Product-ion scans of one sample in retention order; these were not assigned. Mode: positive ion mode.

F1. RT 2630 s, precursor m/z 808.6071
| m/z | I(rel) |
| ----- | ----- |
| 749.512 | 1000 |
| 146.982 | 812 |
| 184.074 | 677 |
| 750.520 | 433 |
| 625.514 | 339 |
| 626.515 | 302 |
| 751.511 | 180 |
| 465.238 | 163 |
| 603.533 | 147 |
| 469.270 | 143 |
| 362.286 | 127 |
| 504.344 | 114 |
| 627.526 | 106 |
| 385.234 | 98 |
| 421.376 | 98 |
| 524.326 | 94 |
| 604.461 | 94 |
| 157.109 | 90 |

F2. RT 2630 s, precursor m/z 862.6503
| m/z | I(rel) |
| ----- | ----- |
| 520.509 | 1000 |
| 264.268 | 552 |
| 521.512 | 307 |
| 502.498 | 196 |
| 522.514 | 94 |
| 844.614 | 78 |
| 282.279 | 75 |
| 503.498 | 74 |
| 265.274 | 63 |
| 538.514 | 53 |
| 504.508 | 51 |
| 252.271 | 37 |
| 491.491 | 32 |

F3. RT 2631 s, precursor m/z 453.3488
| m/z | I(rel) |
| ----- | ----- |
| 187.037 | 1000 |
| 387.241 | 79 |
| 175.018 | 69 |
| 317.220 | 57 |
| 188.039 | 54 |
| 189.045 | 49 |
| 284.255 | 49 |
| 433.046 | 49 |
| 295.151 | 47 |
| 316.194 | 47 |
| 355.242 | 47 |
| 385.230 | 42 |
| 287.125 | 40 |

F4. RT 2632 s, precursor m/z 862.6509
| m/z | I(rel) |
| ----- | ----- |
| 520.508 | 1000 |
| 264.268 | 421 |
| 521.512 | 370 |
| 502.499 | 119 |
| 265.272 | 96 |
| 522.516 | 86 |
| 490.498 | 57 |
| 282.280 | 38 |
| 682.559 | 37 |
| 844.616 | 36 |
| 252.266 | 31 |
| 503.499 | 31 |
| 845.622 | 30 |

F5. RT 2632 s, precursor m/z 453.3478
| m/z | I(rel) |
| ----- | ----- |
| 187.036 | 1000 |
| 188.043 | 179 |
| 387.240 | 95 |
| 385.225 | 84 |
| 408.265 | 57 |
| 451.348 | 53 |
| 121.100 | 48 |
| 234.123 | 48 |
| 287.121 | 48 |
| 451.276 | 45 |
| 189.044 | 43 |
| 205.050 | 38 |

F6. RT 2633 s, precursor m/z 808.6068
| m/z | I(rel) |
| ----- | ----- |
| 146.982 | 1000 |
| 749.507 | 763 |
| 625.515 | 710 |
| 626.523 | 466 |
| 750.511 | 441 |
| 184.074 | 426 |
| 361.273 | 186 |
| 387.288 | 158 |
| 226.952 | 133 |
| 603.534 | 129 |
| 751.512 | 122 |
| 806.587 | 111 |
| 185.077 | 100 |
| 747.491 | 100 |
| 269.227 | 97 |
| 573.149 | 97 |
| 146.836 | 93 |
| 148.191 | 90 |

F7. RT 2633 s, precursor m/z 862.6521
| m/z | I(rel) |
| ----- | ----- |
| 520.509 | 1000 |
| 264.268 | 495 |
| 521.510 | 407 |
| 502.499 | 190 |
| 522.515 | 137 |
| 265.272 | 94 |
| 503.499 | 85 |
| 844.616 | 76 |
| 282.280 | 48 |
| 682.558 | 39 |
| 504.524 | 34 |
| 256.266 | 31 |

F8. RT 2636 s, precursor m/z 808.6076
| m/z | I(rel) |
| ----- | ----- |
| 146.982 | 1000 |
| 749.511 | 941 |
| 625.514 | 737 |
| 750.515 | 428 |
| 184.074 | 348 |
| 603.537 | 207 |
| 626.520 | 186 |
| 387.284 | 121 |
| 622.483 | 106 |
| 226.952 | 100 |
| 805.580 | 97 |
| 751.524 | 83 |
| 183.122 | 80 |
| 748.505 | 80 |
| 415.203 | 77 |
| 566.874 | 74 |
| 604.552 | 74 |
| 256.232 | 71 |

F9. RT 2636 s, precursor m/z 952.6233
| m/z | I(rel) |
| ----- | ----- |
| 884.609 | 1000 |
| 885.610 | 427 |
| 886.620 | 166 |
| 385.236 | 158 |
| 906.584 | 102 |
| 908.609 | 89 |
| 589.466 | 78 |
| 593.498 | 78 |
| 265.956 | 75 |
| 589.369 | 69 |
| 907.593 | 66 |
| 594.478 | 64 |
| 433.075 | 61 |
| 837.976 | 61 |
| 884.936 | 61 |
| 437.180 | 55 |
| 847.985 | 55 |
| 818.636 | 53 |

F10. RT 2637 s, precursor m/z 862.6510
| m/z | I(rel) |
| ----- | ----- |
| 520.509 | 1000 |
| 264.268 | 482 |
| 521.514 | 367 |
| 502.498 | 142 |
| 265.273 | 115 |
| 844.611 | 91 |
| 522.513 | 79 |
| 282.282 | 68 |
| 503.500 | 62 |
| 252.269 | 57 |
| 490.496 | 53 |
| 504.513 | 40 |

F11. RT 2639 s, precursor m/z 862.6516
| m/z | I(rel) |
| ----- | ----- |
| 520.509 | 1000 |
| 264.268 | 488 |
| 521.512 | 334 |
| 502.498 | 178 |
| 265.271 | 85 |
| 522.517 | 78 |
| 844.619 | 76 |
| 282.281 | 63 |
| 503.497 | 59 |
| 845.625 | 40 |
| 538.523 | 37 |
| 504.517 | 35 |

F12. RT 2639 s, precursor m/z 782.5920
| m/z | I(rel) |
| ----- | ----- |
| 184.074 | 1000 |
| 146.981 | 125 |
| 599.498 | 83 |
| 723.496 | 83 |
| 361.280 | 75 |
| 185.080 | 58 |
| 104.110 | 49 |
| 722.522 | 48 |
| 302.222 | 38 |
| 467.304 | 37 |
| 420.321 | 35 |
| 143.912 | 34 |
| 437.183 | 33 |
| 111.113 | 32 |
| 164.009 | 32 |
| 243.121 | 30 |

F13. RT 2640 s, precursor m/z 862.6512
| m/z | I(rel) |
| ----- | ----- |
| 520.509 | 1000 |
| 264.269 | 515 |
| 521.513 | 354 |
| 502.497 | 185 |
| 265.272 | 127 |
| 522.513 | 82 |
| 490.495 | 67 |
| 503.503 | 60 |
| 844.616 | 51 |
| 845.609 | 49 |
| 283.286 | 44 |
| 252.270 | 42 |
| 385.234 | 39 |
| 282.279 | 36 |
| 538.524 | 30 |

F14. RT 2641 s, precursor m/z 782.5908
| m/z | I(rel) |
| ----- | ----- |
| 184.074 | 1000 |
| 146.983 | 133 |
| 723.503 | 63 |
| 185.074 | 43 |
| 724.491 | 37 |
| 599.503 | 32 |
| 385.229 | 31 |

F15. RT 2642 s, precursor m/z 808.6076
| m/z | I(rel) |
| ----- | ----- |
| 749.506 | 1000 |
| 146.983 | 922 |
| 625.521 | 573 |
| 184.074 | 536 |
| 750.509 | 433 |
| 626.522 | 315 |
| 603.534 | 277 |
| 751.522 | 146 |
| 528.335 | 134 |
| 752.520 | 115 |
| 524.305 | 112 |
| 164.991 | 103 |
| 386.245 | 103 |
| 465.234 | 97 |
| 147.012 | 78 |
| 265.258 | 78 |
| 561.321 | 78 |
| 627.521 | 75 |

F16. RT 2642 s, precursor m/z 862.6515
| m/z | I(rel) |
| ----- | ----- |
| 520.509 | 1000 |
| 521.512 | 487 |
| 264.268 | 485 |
| 502.498 | 189 |
| 522.514 | 129 |
| 265.272 | 121 |
| 503.502 | 103 |
| 490.502 | 68 |
| 504.505 | 48 |
| 282.283 | 43 |
| 538.525 | 39 |
| 844.619 | 38 |
| 247.243 | 32 |

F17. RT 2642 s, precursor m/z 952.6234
| m/z | I(rel) |
| ----- | ----- |
| 884.608 | 1000 |
| 885.616 | 744 |
| 886.615 | 305 |
| 906.593 | 219 |
| 887.613 | 191 |
| 818.631 | 146 |
| 907.595 | 130 |
| 821.620 | 98 |
| 385.232 | 94 |
| 816.607 | 94 |
| 468.121 | 89 |
| 390.329 | 85 |
| 386.251 | 81 |
| 587.498 | 81 |
| 267.047 | 77 |
| 369.204 | 77 |
| 589.494 | 77 |
| 615.163 | 77 |

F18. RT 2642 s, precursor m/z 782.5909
| m/z | I(rel) |
| ----- | ----- |
| 184.074 | 1000 |
| 146.982 | 103 |
| 361.276 | 78 |
| 599.502 | 71 |
| 185.079 | 55 |
| 600.518 | 52 |
| 723.493 | 47 |
| 420.313 | 40 |
| 421.336 | 38 |
| 721.494 | 37 |
| 437.189 | 32 |
| 724.504 | 31 |

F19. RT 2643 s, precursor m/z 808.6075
| m/z | I(rel) |
| ----- | ----- |
| 146.982 | 1000 |
| 749.509 | 803 |
| 625.516 | 545 |
| 750.513 | 469 |
| 184.073 | 429 |
| 626.522 | 201 |
| 627.535 | 143 |
| 603.537 | 131 |
| 751.518 | 105 |
| 226.949 | 97 |
| 362.278 | 70 |
| 361.279 | 66 |
| 742.522 | 66 |
| 385.238 | 64 |
| 748.498 | 60 |
| 748.592 | 60 |
| 385.173 | 58 |
| 442.300 | 58 |

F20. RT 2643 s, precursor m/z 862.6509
| m/z | I(rel) |
| ----- | ----- |
| 520.509 | 1000 |
| 264.269 | 548 |
| 521.515 | 331 |
| 502.497 | 131 |
| 522.515 | 108 |
| 282.275 | 93 |
| 503.503 | 57 |
| 844.614 | 54 |
| 265.271 | 52 |
| 490.503 | 52 |
| 538.523 | 39 |

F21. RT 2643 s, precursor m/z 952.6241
| m/z | I(rel) |
| ----- | ----- |
| 884.610 | 1000 |
| 885.617 | 483 |
| 886.615 | 220 |
| 385.232 | 186 |
| 906.594 | 155 |
| 907.588 | 139 |
| 337.239 | 88 |
| 125.133 | 84 |
| 809.576 | 74 |
| 184.073 | 71 |
| 289.143 | 71 |
| 329.143 | 71 |
| 590.497 | 71 |
| 816.579 | 71 |
| 242.938 | 64 |
| 589.452 | 64 |
| 949.587 | 64 |
| 386.239 | 61 |

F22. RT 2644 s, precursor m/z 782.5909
| m/z | I(rel) |
| ----- | ----- |
| 184.073 | 1000 |
| 723.498 | 135 |
| 146.980 | 95 |
| 780.588 | 91 |
| 599.507 | 61 |
| 600.508 | 58 |
| 361.273 | 52 |
| 185.079 | 37 |
| 301.203 | 35 |
| 421.326 | 35 |
| 147.005 | 30 |

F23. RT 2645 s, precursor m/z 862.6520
| m/z | I(rel) |
| ----- | ----- |
| 520.509 | 1000 |
| 521.513 | 458 |
| 264.269 | 371 |
| 502.500 | 138 |
| 265.272 | 78 |
| 503.502 | 62 |
| 522.524 | 57 |
| 282.279 | 42 |
| 844.607 | 38 |
| 252.271 | 31 |

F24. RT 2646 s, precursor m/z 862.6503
| m/z | I(rel) |
| ----- | ----- |
| 520.510 | 1000 |
| 264.270 | 405 |
| 521.513 | 362 |
| 502.501 | 128 |
| 522.516 | 117 |
| 503.498 | 83 |
| 490.497 | 63 |
| 265.273 | 60 |
| 282.277 | 55 |
| 844.616 | 48 |
| 504.516 | 31 |

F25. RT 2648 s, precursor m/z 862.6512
| m/z | I(rel) |
| ----- | ----- |
| 520.509 | 1000 |
| 264.268 | 494 |
| 521.515 | 436 |
| 502.497 | 217 |
| 522.521 | 108 |
| 265.271 | 107 |
| 844.614 | 76 |
| 845.618 | 69 |
| 503.501 | 51 |
| 538.524 | 50 |
| 490.500 | 36 |
| 682.559 | 33 |
| 683.556 | 31 |

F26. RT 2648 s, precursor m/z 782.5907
| m/z | I(rel) |
| ----- | ----- |
| 184.073 | 1000 |
| 146.981 | 122 |
| 185.078 | 68 |
| 361.275 | 63 |
| 723.492 | 63 |
| 724.495 | 52 |
| 722.531 | 44 |
| 599.497 | 43 |
| 780.609 | 36 |
| 577.526 | 32 |
| 721.502 | 32 |

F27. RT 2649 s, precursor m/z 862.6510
| m/z | I(rel) |
| ----- | ----- |
| 520.507 | 1000 |
| 264.269 | 407 |
| 521.513 | 316 |
| 265.271 | 144 |
| 502.496 | 143 |
| 522.515 | 66 |
| 503.503 | 54 |
| 282.277 | 51 |
| 844.610 | 43 |
| 490.498 | 39 |
| 504.499 | 39 |
| 845.624 | 37 |
| 252.272 | 34 |

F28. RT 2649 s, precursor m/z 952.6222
| m/z | I(rel) |
| ----- | ----- |
| 884.612 | 1000 |
| 885.615 | 564 |
| 886.609 | 183 |
| 906.590 | 128 |
| 385.239 | 109 |
| 313.203 | 83 |
| 528.358 | 74 |
| 558.212 | 74 |
| 907.577 | 70 |
| 287.118 | 67 |
| 337.111 | 67 |
| 517.352 | 64 |
| 589.364 | 64 |
| 226.949 | 61 |
| 799.651 | 61 |
| 887.600 | 45 |
| 907.633 | 45 |
| 908.596 | 45 |

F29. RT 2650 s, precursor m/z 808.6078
| m/z | I(rel) |
| ----- | ----- |
| 146.982 | 1000 |
| 749.507 | 979 |
| 625.512 | 683 |
| 750.509 | 481 |
| 184.075 | 379 |
| 626.523 | 308 |
| 603.533 | 178 |
| 164.991 | 175 |
| 752.530 | 123 |
| 469.252 | 92 |
| 506.354 | 88 |
| 751.510 | 85 |
| 361.275 | 83 |
| 465.257 | 83 |
| 805.608 | 81 |
| 362.284 | 78 |
| 526.322 | 71 |
| 604.533 | 71 |

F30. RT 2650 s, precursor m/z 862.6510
| m/z | I(rel) |
| ----- | ----- |
| 520.509 | 1000 |
| 264.269 | 561 |
| 521.514 | 485 |
| 502.497 | 193 |
| 265.272 | 181 |
| 503.497 | 104 |
| 282.281 | 74 |
| 522.511 | 65 |
| 252.269 | 52 |
| 504.506 | 52 |
| 682.561 | 39 |
| 844.608 | 34 |
| 845.634 | 32 |

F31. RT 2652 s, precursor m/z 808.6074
| m/z | I(rel) |
| ----- | ----- |
| 146.982 | 1000 |
| 749.512 | 755 |
| 625.518 | 506 |
| 750.514 | 488 |
| 184.074 | 363 |
| 626.519 | 228 |
| 603.533 | 159 |
| 751.509 | 101 |
| 627.525 | 87 |
| 752.522 | 85 |
| 604.530 | 83 |
| 185.079 | 76 |
| 466.240 | 72 |
| 524.309 | 67 |
| 226.951 | 52 |
| 525.325 | 49 |
| 624.501 | 47 |
| 203.181 | 43 |

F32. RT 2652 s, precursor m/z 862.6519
| m/z | I(rel) |
| ----- | ----- |
| 520.508 | 1000 |
| 264.268 | 341 |
| 521.513 | 335 |
| 502.500 | 153 |
| 503.502 | 76 |
| 522.519 | 75 |
| 265.271 | 73 |
| 844.617 | 56 |
| 282.280 | 36 |
| 682.568 | 32 |

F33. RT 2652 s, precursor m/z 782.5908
| m/z | I(rel) |
| ----- | ----- |
| 184.074 | 1000 |
| 723.499 | 112 |
| 146.981 | 96 |
| 724.496 | 77 |
| 599.501 | 73 |
| 164.007 | 39 |
| 361.277 | 38 |
| 780.590 | 38 |
| 437.194 | 34 |
| 577.509 | 33 |
| 385.232 | 32 |
| 161.832 | 30 |

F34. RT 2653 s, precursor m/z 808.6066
| m/z | I(rel) |
| ----- | ----- |
| 749.506 | 1000 |
| 146.981 | 708 |
| 625.519 | 550 |
| 184.073 | 326 |
| 750.513 | 313 |
| 626.522 | 279 |
| 603.537 | 155 |
| 751.519 | 155 |
| 524.308 | 153 |
| 627.516 | 127 |
| 185.078 | 89 |
| 147.986 | 86 |
| 627.545 | 86 |
| 361.273 | 76 |
| 529.071 | 65 |
| 355.291 | 63 |
| 123.119 | 58 |
| 226.951 | 58 |

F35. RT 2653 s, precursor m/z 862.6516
| m/z | I(rel) |
| ----- | ----- |
| 520.509 | 1000 |
| 264.269 | 443 |
| 521.513 | 388 |
| 502.500 | 178 |
| 503.501 | 100 |
| 522.514 | 94 |
| 265.272 | 92 |
| 844.612 | 87 |
| 282.278 | 73 |
| 252.269 | 43 |
| 504.508 | 43 |
| 256.261 | 39 |

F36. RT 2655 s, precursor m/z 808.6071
| m/z | I(rel) |
| ----- | ----- |
| 146.982 | 1000 |
| 749.509 | 858 |
| 625.516 | 686 |
| 750.508 | 499 |
| 626.519 | 471 |
| 184.072 | 218 |
| 603.530 | 185 |
| 752.522 | 132 |
| 742.547 | 114 |
| 627.526 | 104 |
| 751.525 | 104 |
| 524.308 | 101 |
| 604.537 | 96 |
| 147.988 | 89 |
| 361.275 | 86 |
| 393.237 | 84 |
| 465.236 | 78 |
| 605.540 | 71 |

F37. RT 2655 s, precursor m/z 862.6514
| m/z | I(rel) |
| ----- | ----- |
| 520.509 | 1000 |
| 264.269 | 408 |
| 521.509 | 299 |
| 502.497 | 160 |
| 265.270 | 124 |
| 282.280 | 73 |
| 503.496 | 54 |
| 522.518 | 49 |
| 844.619 | 47 |
| 490.506 | 38 |

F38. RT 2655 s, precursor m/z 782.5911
| m/z | I(rel) |
| ----- | ----- |
| 184.074 | 1000 |
| 146.980 | 104 |
| 723.483 | 81 |
| 361.273 | 60 |
| 599.495 | 52 |
| 780.580 | 36 |
| 578.535 | 34 |
| 577.514 | 31 |
| 722.508 | 31 |

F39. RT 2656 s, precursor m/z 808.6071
| m/z | I(rel) |
| ----- | ----- |
| 146.981 | 1000 |
| 625.519 | 929 |
| 749.507 | 835 |
| 750.515 | 419 |
| 184.074 | 388 |
| 626.511 | 200 |
| 147.988 | 134 |
| 603.537 | 134 |
| 751.516 | 97 |
| 604.530 | 85 |
| 387.292 | 80 |
| 689.795 | 77 |
| 747.493 | 77 |
| 361.271 | 74 |
| 752.491 | 71 |
| 362.271 | 68 |
| 465.235 | 68 |
| 301.203 | 66 |

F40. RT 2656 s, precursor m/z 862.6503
| m/z | I(rel) |
| ----- | ----- |
| 520.508 | 1000 |
| 264.269 | 426 |
| 521.511 | 372 |
| 502.497 | 176 |
| 265.270 | 107 |
| 844.621 | 83 |
| 282.279 | 79 |
| 503.503 | 78 |
| 522.514 | 66 |
| 490.495 | 37 |
| 504.513 | 32 |

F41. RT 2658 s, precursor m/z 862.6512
| m/z | I(rel) |
| ----- | ----- |
| 520.508 | 1000 |
| 264.269 | 533 |
| 521.512 | 279 |
| 502.495 | 151 |
| 265.270 | 103 |
| 282.279 | 66 |
| 503.504 | 65 |
| 522.515 | 59 |
| 538.519 | 47 |
| 504.507 | 46 |
| 845.619 | 44 |
| 844.614 | 39 |
| 523.515 | 34 |
| 247.242 | 34 |

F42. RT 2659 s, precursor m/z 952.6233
| m/z | I(rel) |
| ----- | ----- |
| 884.608 | 1000 |
| 885.612 | 396 |
| 886.625 | 134 |
| 906.555 | 131 |
| 907.587 | 97 |
| 385.234 | 87 |
| 906.609 | 84 |
| 264.276 | 65 |
| 349.161 | 65 |
| 645.372 | 62 |
| 412.332 | 59 |
| 587.232 | 59 |
| 887.253 | 59 |
| 386.229 | 53 |
| 885.779 | 53 |
| 887.615 | 40 |
| 888.628 | 40 |

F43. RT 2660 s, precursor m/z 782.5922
| m/z | I(rel) |
| ----- | ----- |
| 184.073 | 1000 |
| 146.982 | 157 |
| 361.275 | 61 |
| 185.076 | 52 |
| 723.492 | 52 |
| 599.508 | 51 |
| 600.502 | 48 |
| 724.502 | 41 |
| 721.512 | 33 |

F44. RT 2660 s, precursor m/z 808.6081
| m/z | I(rel) |
| ----- | ----- |
| 146.981 | 1000 |
| 625.517 | 688 |
| 749.509 | 686 |
| 184.073 | 340 |
| 750.516 | 287 |
| 626.519 | 222 |
| 751.510 | 123 |
| 387.292 | 99 |
| 603.543 | 94 |
| 148.998 | 80 |
| 110.986 | 63 |
| 184.102 | 63 |
| 507.369 | 63 |
| 143.900 | 56 |
| 446.272 | 56 |
| 447.336 | 56 |
| 806.853 | 56 |
| 128.971 | 53 |

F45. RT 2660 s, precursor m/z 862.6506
| m/z | I(rel) |
| ----- | ----- |
| 520.508 | 1000 |
| 521.512 | 472 |
| 264.269 | 444 |
| 502.499 | 196 |
| 265.271 | 86 |
| 522.515 | 82 |
| 844.620 | 71 |
| 503.499 | 62 |
| 282.280 | 48 |
| 538.518 | 39 |
| 490.497 | 33 |

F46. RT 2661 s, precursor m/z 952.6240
| m/z | I(rel) |
| ----- | ----- |
| 884.611 | 1000 |
| 885.609 | 486 |
| 886.613 | 312 |
| 906.599 | 140 |
| 385.234 | 130 |
| 589.472 | 96 |
| 536.450 | 92 |
| 907.601 | 92 |
| 123.999 | 82 |
| 226.948 | 75 |
| 386.245 | 75 |
| 616.594 | 75 |
| 818.608 | 75 |
| 430.912 | 72 |
| 531.429 | 68 |
| 909.603 | 68 |
| 225.032 | 65 |
| 485.284 | 65 |

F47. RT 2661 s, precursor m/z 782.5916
| m/z | I(rel) |
| ----- | ----- |
| 184.074 | 1000 |
| 146.981 | 162 |
| 723.503 | 67 |
| 599.508 | 61 |
| 361.275 | 57 |
| 185.076 | 41 |
| 148.985 | 31 |

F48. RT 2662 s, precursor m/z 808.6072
| m/z | I(rel) |
| ----- | ----- |
| 749.512 | 1000 |
| 146.982 | 928 |
| 625.515 | 677 |
| 750.521 | 670 |
| 184.074 | 534 |
| 603.539 | 313 |
| 626.515 | 289 |
| 751.514 | 139 |
| 465.234 | 105 |
| 746.517 | 95 |
| 109.109 | 88 |
| 462.417 | 85 |
| 179.135 | 82 |
| 524.330 | 82 |
| 165.003 | 78 |
| 166.016 | 78 |
| 193.195 | 78 |
| 226.948 | 78 |

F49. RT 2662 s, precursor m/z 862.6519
| m/z | I(rel) |
| ----- | ----- |
| 520.507 | 1000 |
| 264.267 | 462 |
| 521.513 | 347 |
| 502.496 | 207 |
| 265.270 | 120 |
| 522.512 | 97 |
| 844.608 | 60 |
| 503.504 | 44 |
| 282.278 | 41 |

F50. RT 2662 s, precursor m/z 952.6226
| m/z | I(rel) |
| ----- | ----- |
| 884.612 | 1000 |
| 885.610 | 468 |
| 906.594 | 205 |
| 886.607 | 169 |
| 907.619 | 130 |
| 385.232 | 119 |
| 225.038 | 94 |
| 682.301 | 79 |
| 497.360 | 76 |
| 430.913 | 72 |
| 734.714 | 72 |
| 886.329 | 72 |
| 310.229 | 61 |
| 589.480 | 58 |
| 887.602 | 50 |

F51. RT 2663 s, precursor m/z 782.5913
| m/z | I(rel) |
| ----- | ----- |
| 184.073 | 1000 |
| 146.980 | 109 |
| 723.502 | 77 |
| 780.579 | 57 |
| 361.274 | 55 |
| 185.078 | 47 |
| 599.503 | 47 |
| 124.999 | 45 |
| 362.277 | 32 |
| 600.510 | 31 |

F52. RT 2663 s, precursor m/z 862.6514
| m/z | I(rel) |
| ----- | ----- |
| 520.508 | 1000 |
| 521.510 | 454 |
| 264.268 | 422 |
| 502.496 | 158 |
| 265.272 | 80 |
| 522.521 | 77 |
| 282.281 | 67 |
| 844.606 | 65 |
| 503.499 | 45 |
| 211.206 | 31 |
| 504.504 | 31 |
| 845.628 | 31 |

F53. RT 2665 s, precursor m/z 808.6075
| m/z | I(rel) |
| ----- | ----- |
| 146.982 | 1000 |
| 749.511 | 714 |
| 184.073 | 522 |
| 625.516 | 451 |
| 750.516 | 229 |
| 626.520 | 222 |
| 627.527 | 128 |
| 603.528 | 113 |
| 361.276 | 102 |
| 751.509 | 95 |
| 226.950 | 90 |
| 319.260 | 73 |
| 387.289 | 66 |
| 604.539 | 61 |
| 500.309 | 57 |
| 164.998 | 50 |
| 221.157 | 50 |
| 385.220 | 50 |

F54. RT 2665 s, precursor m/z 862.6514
| m/z | I(rel) |
| ----- | ----- |
| 520.510 | 1000 |
| 521.514 | 403 |
| 264.268 | 374 |
| 502.496 | 194 |
| 522.518 | 104 |
| 265.273 | 102 |
| 503.501 | 98 |
| 282.281 | 58 |
| 538.514 | 43 |
| 845.615 | 36 |
| 844.610 | 35 |
| 490.500 | 32 |
| 504.504 | 32 |

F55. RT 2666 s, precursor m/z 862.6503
| m/z | I(rel) |
| ----- | ----- |
| 520.511 | 1000 |
| 264.269 | 549 |
| 521.512 | 437 |
| 502.496 | 208 |
| 265.273 | 173 |
| 522.515 | 112 |
| 503.506 | 98 |
| 844.615 | 96 |
| 282.279 | 58 |
| 252.265 | 51 |
| 504.511 | 42 |
| 538.522 | 42 |
| 845.611 | 39 |
| 283.284 | 32 |

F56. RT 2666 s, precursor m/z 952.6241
| m/z | I(rel) |
| ----- | ----- |
| 884.613 | 1000 |
| 885.612 | 690 |
| 886.628 | 264 |
| 887.616 | 134 |
| 906.579 | 121 |
| 385.236 | 117 |
| 907.573 | 113 |
| 589.489 | 96 |
| 345.150 | 92 |
| 885.166 | 92 |
| 386.238 | 88 |
| 442.301 | 88 |
| 590.489 | 88 |
| 107.846 | 84 |
| 746.495 | 79 |
| 885.514 | 63 |
| 909.582 | 54 |

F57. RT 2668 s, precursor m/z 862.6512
| m/z | I(rel) |
| ----- | ----- |
| 520.511 | 1000 |
| 264.269 | 410 |
| 521.511 | 358 |
| 502.501 | 178 |
| 265.272 | 156 |
| 522.519 | 89 |
| 845.621 | 65 |
| 282.280 | 56 |
| 503.499 | 50 |
| 252.263 | 48 |
| 844.616 | 45 |
| 490.493 | 40 |

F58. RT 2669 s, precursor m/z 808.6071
| m/z | I(rel) |
| ----- | ----- |
| 749.512 | 1000 |
| 146.982 | 922 |
| 625.515 | 843 |
| 750.512 | 532 |
| 184.073 | 305 |
| 626.521 | 230 |
| 751.518 | 193 |
| 465.239 | 176 |
| 603.550 | 132 |
| 164.993 | 115 |
| 627.522 | 84 |
| 753.599 | 81 |
| 125.001 | 78 |
| 683.445 | 76 |
| 603.765 | 67 |
| 206.064 | 62 |
| 466.389 | 62 |
| 319.217 | 59 |

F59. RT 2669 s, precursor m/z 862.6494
| m/z | I(rel) |
| ----- | ----- |
| 520.507 | 1000 |
| 264.267 | 422 |
| 521.513 | 258 |
| 502.497 | 156 |
| 503.503 | 117 |
| 522.510 | 114 |
| 844.627 | 70 |
| 265.273 | 63 |
| 845.620 | 40 |
| 282.280 | 34 |

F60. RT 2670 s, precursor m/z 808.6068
| m/z | I(rel) |
| ----- | ----- |
| 146.981 | 1000 |
| 749.507 | 806 |
| 625.517 | 781 |
| 750.510 | 495 |
| 184.074 | 451 |
| 626.517 | 298 |
| 751.504 | 204 |
| 465.238 | 122 |
| 776.956 | 119 |
| 524.307 | 110 |
| 387.297 | 107 |
| 625.621 | 107 |
| 361.272 | 103 |
| 627.520 | 91 |
| 106.984 | 82 |
| 603.536 | 82 |
| 491.060 | 78 |
| 806.582 | 78 |

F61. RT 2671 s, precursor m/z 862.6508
| m/z | I(rel) |
| ----- | ----- |
| 520.509 | 1000 |
| 264.268 | 542 |
| 521.511 | 383 |
| 502.498 | 153 |
| 265.272 | 149 |
| 503.498 | 117 |
| 522.514 | 112 |
| 844.603 | 51 |
| 252.267 | 49 |
| 845.625 | 46 |
| 282.282 | 40 |
| 490.495 | 40 |
| 226.949 | 32 |

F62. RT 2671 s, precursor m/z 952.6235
| m/z | I(rel) |
| ----- | ----- |
| 884.608 | 1000 |
| 885.607 | 487 |
| 385.229 | 185 |
| 907.605 | 185 |
| 906.592 | 127 |
| 886.612 | 120 |
| 887.617 | 112 |
| 430.917 | 104 |
| 337.188 | 93 |
| 884.431 | 85 |
| 616.461 | 81 |
| 813.564 | 77 |
| 287.087 | 73 |
| 311.162 | 73 |
| 373.115 | 73 |
| 888.628 | 73 |
| 908.584 | 66 |
| 587.607 | 62 |

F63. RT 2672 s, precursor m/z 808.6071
| m/z | I(rel) |
| ----- | ----- |
| 146.982 | 1000 |
| 625.515 | 745 |
| 749.510 | 711 |
| 184.073 | 345 |
| 750.507 | 296 |
| 626.517 | 239 |
| 740.544 | 95 |
| 603.529 | 90 |
| 747.495 | 88 |
| 385.232 | 81 |
| 506.367 | 77 |
| 465.228 | 68 |
| 627.529 | 63 |
| 157.112 | 61 |
| 623.485 | 61 |
| 751.525 | 61 |
| 806.578 | 61 |
| 368.116 | 56 |

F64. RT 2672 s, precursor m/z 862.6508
| m/z | I(rel) |
| ----- | ----- |
| 520.509 | 1000 |
| 521.513 | 440 |
| 264.269 | 419 |
| 265.270 | 162 |
| 502.498 | 142 |
| 522.523 | 113 |
| 503.502 | 97 |
| 844.619 | 49 |
| 282.284 | 48 |
| 682.558 | 37 |
| 256.259 | 35 |
| 845.615 | 30 |

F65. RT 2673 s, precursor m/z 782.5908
| m/z | I(rel) |
| ----- | ----- |
| 184.074 | 1000 |
| 146.982 | 209 |
| 599.498 | 72 |
| 723.494 | 60 |
| 600.497 | 52 |
| 577.504 | 49 |
| 362.274 | 47 |
| 185.071 | 44 |
| 361.273 | 43 |
| 724.481 | 41 |
| 577.558 | 40 |
| 597.519 | 40 |
| 484.282 | 37 |
| 725.504 | 37 |
| 140.152 | 35 |
| 265.107 | 35 |
| 780.578 | 35 |
| 350.191 | 32 |

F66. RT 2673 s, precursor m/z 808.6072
| m/z | I(rel) |
| ----- | ----- |
| 749.509 | 1000 |
| 146.982 | 959 |
| 625.513 | 464 |
| 184.074 | 394 |
| 750.506 | 302 |
| 626.519 | 287 |
| 751.510 | 135 |
| 604.537 | 121 |
| 603.536 | 114 |
| 389.301 | 89 |
| 524.315 | 87 |
| 528.347 | 82 |
| 466.233 | 75 |
| 226.953 | 70 |
| 295.311 | 68 |
| 627.522 | 68 |
| 150.139 | 65 |
| 327.222 | 65 |

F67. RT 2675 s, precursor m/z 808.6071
| m/z | I(rel) |
| ----- | ----- |
| 749.511 | 1000 |
| 146.983 | 936 |
| 625.519 | 567 |
| 750.515 | 514 |
| 626.516 | 433 |
| 184.074 | 303 |
| 603.526 | 231 |
| 751.522 | 139 |
| 806.565 | 136 |
| 526.328 | 92 |
| 361.273 | 86 |
| 465.236 | 81 |
| 746.481 | 81 |
| 206.060 | 75 |
| 641.465 | 75 |
| 164.990 | 72 |
| 362.275 | 72 |
| 740.582 | 72 |

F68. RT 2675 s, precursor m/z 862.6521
| m/z | I(rel) |
| ----- | ----- |
| 520.508 | 1000 |
| 264.268 | 484 |
| 521.512 | 405 |
| 282.278 | 140 |
| 522.516 | 126 |
| 502.499 | 112 |
| 265.273 | 99 |
| 503.504 | 71 |
| 844.613 | 66 |
| 845.616 | 53 |
| 283.285 | 38 |
| 490.505 | 38 |
| 520.601 | 36 |
| 682.556 | 35 |

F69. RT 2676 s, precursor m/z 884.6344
| m/z | I(rel) |
| ----- | ----- |
| 226.951 | 1000 |
| 546.542 | 973 |
| 756.560 | 594 |
| 480.174 | 567 |
| 748.342 | 567 |
| 880.274 | 567 |
| 819.629 | 540 |
| 90.062 | 513 |
| 157.124 | 513 |
| 414.297 | 513 |
| 432.930 | 513 |
| 667.181 | 513 |
| 749.479 | 513 |
| 760.530 | 513 |
| 464.192 | 405 |
| 547.521 | 405 |
| 882.663 | 405 |
| 463.211 | 378 |

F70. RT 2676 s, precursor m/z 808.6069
| m/z | I(rel) |
| ----- | ----- |
| 146.982 | 1000 |
| 749.509 | 703 |
| 625.515 | 661 |
| 184.074 | 540 |
| 750.514 | 364 |
| 626.525 | 198 |
| 603.534 | 188 |
| 361.270 | 121 |
| 806.575 | 99 |
| 463.201 | 96 |
| 443.309 | 89 |
| 747.509 | 86 |
| 604.537 | 83 |
| 622.508 | 83 |
| 484.291 | 80 |
| 387.297 | 77 |
| 469.917 | 73 |
| 528.327 | 73 |

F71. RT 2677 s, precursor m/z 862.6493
| m/z | I(rel) |
| ----- | ----- |
| 520.509 | 1000 |
| 521.514 | 427 |
| 264.269 | 420 |
| 502.502 | 158 |
| 503.500 | 119 |
| 265.272 | 113 |
| 522.516 | 77 |
| 282.278 | 71 |
| 844.618 | 56 |
| 239.234 | 49 |
| 504.514 | 49 |
| 523.513 | 47 |
| 256.267 | 44 |
| 184.073 | 43 |
| 538.519 | 41 |
| 520.585 | 38 |
| 490.505 | 36 |
| 845.621 | 31 |

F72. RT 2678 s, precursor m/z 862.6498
| m/z | I(rel) |
| ----- | ----- |
| 520.509 | 1000 |
| 264.269 | 474 |
| 521.512 | 453 |
| 502.497 | 264 |
| 503.499 | 105 |
| 265.272 | 76 |
| 282.280 | 76 |
| 844.614 | 67 |
| 522.521 | 61 |
| 253.270 | 49 |
| 257.265 | 48 |
| 283.277 | 48 |
| 504.490 | 38 |
| 226.948 | 33 |
| 504.529 | 33 |
| 682.566 | 33 |
| 247.245 | 31 |

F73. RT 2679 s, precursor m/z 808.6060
| m/z | I(rel) |
| ----- | ----- |
| 146.982 | 1000 |
| 749.508 | 931 |
| 625.517 | 781 |
| 184.075 | 368 |
| 750.510 | 362 |
| 626.515 | 212 |
| 751.516 | 174 |
| 603.522 | 159 |
| 158.962 | 117 |
| 604.525 | 93 |
| 747.555 | 93 |
| 226.948 | 90 |
| 395.206 | 90 |
| 122.894 | 87 |
| 627.518 | 87 |
| 395.246 | 84 |
| 623.510 | 78 |
| 748.526 | 78 |

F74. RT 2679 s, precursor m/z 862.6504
| m/z | I(rel) |
| ----- | ----- |
| 520.508 | 1000 |
| 521.511 | 417 |
| 264.268 | 401 |
| 503.506 | 164 |
| 844.604 | 126 |
| 265.272 | 94 |
| 502.498 | 90 |
| 845.604 | 83 |
| 504.510 | 79 |
| 522.513 | 78 |
| 490.498 | 55 |
| 538.516 | 55 |
| 226.952 | 52 |
| 723.527 | 51 |
| 282.278 | 43 |
| 521.339 | 38 |
| 151.151 | 35 |
| 247.884 | 34 |

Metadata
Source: Homo sapiens
Instrument: maXis
Sample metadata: method: maXis instrument, HPLC; clinical group: cystic fibrosis; material: sputum
Data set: CF sputum HPLC CF v non-CF maxis
